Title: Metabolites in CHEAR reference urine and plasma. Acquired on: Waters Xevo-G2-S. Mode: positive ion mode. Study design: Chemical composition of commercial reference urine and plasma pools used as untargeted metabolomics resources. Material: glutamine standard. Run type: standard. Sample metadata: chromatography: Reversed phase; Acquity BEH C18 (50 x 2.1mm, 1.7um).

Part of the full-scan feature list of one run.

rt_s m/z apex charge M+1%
370 472.079 1.6e3 - -
371 112.018 2.3e3 - -
371 528.010 2.1e3 - -
372 186.955 4.5e3 - -
373 287.033 1.0e4 - -
373 1111.527 4.0e3 - -
374 555.058 4.7e4 1 26
374 1111.570 4.1e3 - -
374 178.124 1.8e3 - -
374 556.208 1.7e3 - -
374 509.997 1.6e3 - -
376 198.184 1.9e3 - -
376 254.063 1.6e3 - -
377 460.269 1.8e5 1 24
377 415.211 1.6e5 1 27
377 437.193 1.6e5 1 26
377 344.142 2.6e4 - -
377 453.166 2.1e4 - -
377 851.394 1.3e4 - -
377 119.085 8.9e3 - -
377 851.431 5.0e3 - -
377 462.287 3.7e3 - -
377 446.252 3.4e3 - -
377 499.164 3.4e3 - -
377 271.001 3.1e3 - -
377 135.080 2.0e3 - -
377 281.140 2.0e3 - -
377 110.021 1.7e3 - -
379 236.940 1.6e3 - -
381 237.046 7.7e3 - -
381 143.999 2.1e3 - -
382 288.289 1.3e4 - -
382 230.246 2.2e3 - -
382 211.122 2.0e3 - -
383 403.131 1.0e5 1 23
383 425.114 4.6e4 1 21
384 280.100 2.0e4 - -
384 174.956 2.2e3 - -
384 281.108 2.0e3 - -
385 337.102 1.3e4 - -
385 182.980 2.1e3 - -
385 194.118 2.1e3 - -
386 429.181 1.7e4 1 21
386 461.285 6.9e3 - -
386 499.154 1.9e3 - -
386 254.066 1.9e3 1 19
387 460.268 7.7e4 1 27
387 437.193 6.7e4 1 28
387 415.210 5.9e4 1 19
387 429.198 3.9e3 - -
387 119.086 2.8e3 - -
387 432.240 2.6e3 - -
388 851.398 7.2e3 - -
388 217.099 4.6e3 - -
388 499.164 2.7e3 1 28
389 385.157 3.4e4 1 13
389 217.104 1.6e3 - -
389 1112.564 1.6e3 - -
390 256.019 5.0e4 - -
390 296.031 2.3e3 - -
390 144.980 1.9e3 - -
391 307.147 2.5e4 - -
391 557.301 4.0e3 1 32
392 186.957 5.0e3 - -
393 125.987 9.3e3 - -
393 279.093 6.9e3 1 19
394 1111.556 5.1e3 - -
394 501.114 2.7e3 - -
394 557.056 1.8e3 - -
394 585.231 1.7e3 1 32
395 286.027 3.6e3 - -
397 460.269 2.2e4 1 23
397 436.027 1.8e3 - -
397 110.018 1.6e3 - -
398 417.149 4.3e4 - -
398 256.019 1.4e4 - -
398 258.022 3.7e3 1 20
398 302.306 2.2e3 - -
398 236.937 1.7e3 - -
399 102.034 9.2e3 - -
399 143.997 2.4e3 - -
399 258.010 2.1e3 - -
400 331.148 2.2e4 - -
400 1111.530 5.9e3 - -
400 286.032 4.0e3 1 16
400 558.281 3.9e3 - -
400 274.055 3.7e3 1 22
400 557.247 3.1e3 - -
400 144.000 2.0e3 - -
400 225.909 1.8e3 1 18
401 237.038 2.8e3 - -
403 206.073 9.0e3 - -
403 1111.577 3.9e3 - -
403 1112.560 3.8e3 - -
403 284.910 1.7e3 - -
404 237.050 5.1e3 - -
404 141.956 2.1e3 - -
406 122.547 4.4e3 - -
406 266.939 2.7e3 - -
406 176.953 1.8e3 - -
406 195.527 1.7e3 - -
407 254.065 6.0e4 1 15
407 239.041 8.9e3 - -
407 184.985 3.8e3 - -
407 144.983 3.1e3 - -
408 296.034 3.0e3 - -
410 316.318 7.9e3 - -
410 167.014 7.3e3 - -
410 384.076 2.8e3 - -
410 157.089 2.8e3 - -
410 131.533 2.5e3 - -
410 194.120 2.3e3 - -
411 133.065 1.6e3 - -
411 110.021 1.6e3 - -
412 172.112 7.5e3 - -
412 253.071 5.2e3 - -
412 1111.551 4.6e3 - -
412 178.123 2.8e3 - -
412 141.960 2.0e3 - -
412 184.994 1.6e3 - -
413 279.091 6.7e3 - -
413 296.038 2.3e3 - -
414 313.240 2.2e3 - -
414 442.258 1.6e3 - -
415 556.277 7.9e4 1 31
415 1112.525 3.4e3 - -
415 578.259 2.7e3 - -
415 270.899 2.3e3 - -
415 1113.554 1.9e3 - -
415 372.069 1.7e3 - -
415 390.048 1.6e3 - -
416 270.036 1.0e7 1 13
416 255.012 8.2e5 1 13
416 274.031 1.7e5 1 10
416 269.028 1.7e5 - -
416 191.050 1.5e5 1 14
416 272.161 7.0e4 - -
416 155.072 5.4e4 - -
416 168.081 5.3e4 1 21
416 286.030 4.6e4 - -
416 149.016 4.5e4 1 10
416 197.108 4.0e4 - -
416 190.042 3.0e4 - -
416 573.052 2.8e4 - -
416 156.080 2.7e4 - -
416 162.024 2.0e4 1 9
416 288.028 1.6e4 - -
416 316.321 1.3e4 - -
416 170.096 1.3e4 - -
416 141.058 1.2e4 - -
416 126.048 1.1e4 - -
416 272.997 9.2e3 - -
416 140.050 7.9e3 - -
416 172.077 7.6e3 1 15
416 272.984 6.6e3 - -
416 145.066 6.3e3 - -
416 235.070 4.9e3 - -
416 272.969 3.9e3 - -
416 142.065 3.0e3 - -
416 113.040 2.9e3 - -
416 492.028 2.7e3 - -
416 153.056 2.3e3 - -
416 139.055 2.0e3 - -
417 154.065 1.5e5 - -
417 270.297 5.2e4 - -
417 128.062 3.4e4 - -
417 115.055 2.9e4 - -
417 272.078 1.3e4 - -
417 259.007 1.3e4 - -
417 217.053 8.8e3 - -
417 271.919 7.5e3 - -
417 127.054 7.5e3 - -
417 211.124 7.2e3 - -
417 365.137 6.8e3 1 14
417 129.068 6.7e3 - -
417 220.043 5.8e3 - -
417 271.890 3.9e3 - -
417 219.053 3.2e3 - -
417 144.081 2.6e3 - -
417 256.943 2.0e3 - -
417 272.939 2.0e3 - -
418 269.941 1.7e4 - -
418 171.104 8.8e3 - -
418 270.949 4.3e3 - -
419 388.067 2.4e5 1 22
419 270.083 1.1e4 - -
419 269.836 4.4e3 - -
419 198.109 4.0e3 - -
419 397.283 2.8e3 - -
419 458.419 1.9e3 - -
420 399.251 2.9e4 - -
420 176.024 1.7e3 - -
425 395.277 3.5e4 1 22
425 418.351 1.4e4 1 17
425 355.284 9.0e3 - -
427 269.959 6.9e3 - -
427 158.962 2.3e3 - -
428 280.099 2.3e3 - -
428 151.008 1.7e3 - -
429 398.138 1.0e4 - -
429 197.106 5.6e3 - -
429 251.063 2.2e3 - -
429 502.139 1.7e3 - -
430 501.115 1.5e4 1 28
430 194.114 2.6e3 - -
431 122.547 4.4e3 - -
431 182.986 1.7e3 - -
432 341.261 2.4e3 - -
433 355.285 7.2e3 - -
433 327.253 3.2e3 - -
433 283.224 2.8e3 - -
433 539.050 1.9e3 - -
433 192.050 1.9e3 - -
433 578.261 1.7e3 - -
433 415.300 1.6e3 - -
434 1111.542 5.8e3 - -
434 558.270 3.3e3 - -
434 558.295 2.2e3 - -
434 186.956 1.9e3 - -
434 371.287 1.7e3 - -
435 102.034 8.6e3 - -
436 558.279 3.0e3 - -
436 266.938 2.4e3 - -
436 133.064 2.2e3 - -
436 186.983 2.0e3 - -
436 225.908 1.8e3 - -
436 112.011 1.7e3 - -
437 178.124 2.9e3 - -
437 284.918 2.0e3 - -
438 139.988 1.5e4 - -
438 595.377 2.8e3 - -
438 176.953 2.0e3 - -
438 1111.591 1.9e3 - -
439 419.276 1.4e4 - -
439 463.303 1.2e4 - -
439 507.318 5.0e3 - -
439 502.372 4.6e3 - -
439 486.380 4.4e3 - -
439 546.396 4.3e3 - -
439 442.349 3.8e3 - -
439 551.348 3.4e3 - -
439 508.331 2.5e3 - -
439 464.300 2.3e3 - -
439 274.058 1.9e3 - -
439 474.016 1.9e3 - -
439 310.311 1.7e3 - -
440 211.121 3.6e3 - -
441 469.124 1.0e6 1 26
441 514.183 1.6e5 1 32
441 491.107 1.6e5 1 28
441 174.014 4.7e4 - -
441 218.064 3.3e4 - -
441 235.067 3.1e4 - -
441 171.104 2.8e4 - -
441 507.080 2.3e4 - -
441 168.083 1.6e4 - -
441 197.108 8.6e3 - -
441 170.096 8.3e3 - -
441 737.499 7.6e3 - -
441 620.146 6.0e3 - -
441 237.046 5.2e3 - -
441 509.075 5.0e3 - -
441 140.052 1.9e3 - -
441 275.041 1.6e3 - -
442 732.541 6.3e3 - -
442 271.984 2.9e3 - -
442 732.574 2.1e3 - -
442 556.190 2.0e3 - -
443 600.467 2.1e4 - -
443 644.494 1.6e4 - -
443 693.487 5.9e3 - -
443 184.986 4.5e3 - -
444 556.442 2.0e4 1 29
444 512.415 1.7e4 - -
444 561.395 1.4e4 1 23
445 496.420 3.8e3 - -
445 452.394 2.8e3 - -
445 280.095 2.0e3 - -
445 424.378 2.0e3 - -
445 269.954 1.9e3 - -
446 474.023 5.9e3 1 19
446 112.019 5.3e3 - -
446 468.390 4.9e3 - -
446 558.289 2.5e3 - -
448 274.032 7.4e3 - -
448 122.551 3.3e3 - -
448 194.118 2.9e3 - -
448 174.958 2.9e3 - -
448 146.982 2.6e3 - -
448 515.180 1.6e3 - -
449 111.522 1.9e3 - -
449 133.067 1.8e3 - -
450 240.034 1.2e5 - -
450 225.010 1.4e4 - -
450 244.030 1.1e4 - -
450 227.008 1.1e4 - -
450 243.035 9.6e3 - -
450 225.021 5.0e3 - -
450 274.052 3.3e3 - -
450 355.286 2.5e3 - -
450 517.365 2.3e3 - -
450 336.329 1.8e3 - -
451 341.266 2.0e4 1 22
451 429.318 1.7e4 1 16
451 364.343 7.9e3 - -
451 408.369 7.4e3 - -
451 363.312 5.5e3 - -
451 385.307 5.1e3 - -
451 297.242 4.5e3 - -
451 424.361 4.1e3 - -
451 386.295 3.9e3 - -
451 380.338 3.8e3 - -
451 693.304 3.2e3 - -
451 578.259 3.2e3 - -
451 266.939 2.6e3 - -
451 693.347 2.1e3 - -
451 556.214 1.9e3 - -
452 111.020 1.2e4 - -
452 245.138 2.0e3 - -
452 99.512 1.6e3 - -
453 473.399 2.7e3 - -
454 423.309 2.7e3 - -
454 428.335 2.6e3 - -
454 510.002 2.0e3 - -
454 286.907 1.8e3 - -
455 303.996 9.2e4 - -
455 509.993 3.1e3 - -
455 648.267 3.0e3 - -
455 450.812 2.6e3 - -
455 194.115 2.5e3 - -
455 269.971 2.4e3 - -
455 541.027 1.5e3 - -
456 356.077 6.1e5 1 23
456 274.039 4.5e3 - -
456 144.081 2.9e3 - -
456 176.954 2.2e3 - -
456 156.083 2.0e3 - -
456 140.995 2.0e3 - -
457 746.559 2.0e4 1 32
457 352.320 6.1e3 - -
457 790.608 3.6e3 - -
457 355.067 3.6e3 - -
457 156.080 2.3e3 - -
457 225.907 1.8e3 - -
458 437.135 4.6e4 - -
458 658.503 2.6e4 - -
458 663.462 1.8e4 - -
458 438.133 1.4e4 - -
458 619.436 1.4e4 1 43
458 284.331 1.2e4 1 27
458 437.109 9.8e3 - -
458 751.507 7.6e3 - -
458 284.911 4.1e3 - -
458 659.538 4.0e3 - -
458 679.440 2.2e3 - -
458 558.292 1.8e3 - -
458 374.300 1.6e3 - -
459 614.482 3.4e4 - -
459 487.957 2.1e4 - -
459 274.030 3.2e3 - -
459 642.510 2.4e3 - -
459 269.959 1.8e3 - -
460 570.456 3.2e4 1 34
460 526.432 3.1e4 1 28
460 575.413 2.1e4 1 21
460 141.984 5.7e3 - -
460 532.382 3.0e3 - -
461 443.333 2.9e4 - -
461 487.359 2.2e4 1 29
461 482.404 2.2e4 - -
461 707.107 1.8e3 - -
461 400.319 1.7e3 - -
461 132.532 1.6e3 - -
462 399.306 1.7e4 1 17
462 540.045 1.0e4 - -
462 450.317 7.7e3 - -
462 648.280 5.8e3 1 33
462 444.330 5.4e3 - -
462 422.386 5.2e3 - -
462 541.057 3.9e3 - -
462 440.119 2.8e3 - -
462 377.321 2.8e3 - -
462 444.354 2.4e3 - -
462 452.337 2.4e3 - -
462 296.034 2.2e3 - -
462 429.261 1.9e3 - -
462 174.094 1.7e3 - -
463 693.318 6.2e4 - -
463 649.260 9.8e3 - -
463 118.087 4.0e3 - -
463 427.306 3.5e3 - -
463 194.119 3.4e3 - -
463 378.366 2.1e3 - -
463 356.088 1.6e3 - -
465 537.046 5.9e4 - -
465 438.117 1.2e4 - -
465 541.037 9.3e3 1 31
465 338.344 7.2e3 - -
465 540.035 6.3e3 - -
465 440.113 6.0e3 - -
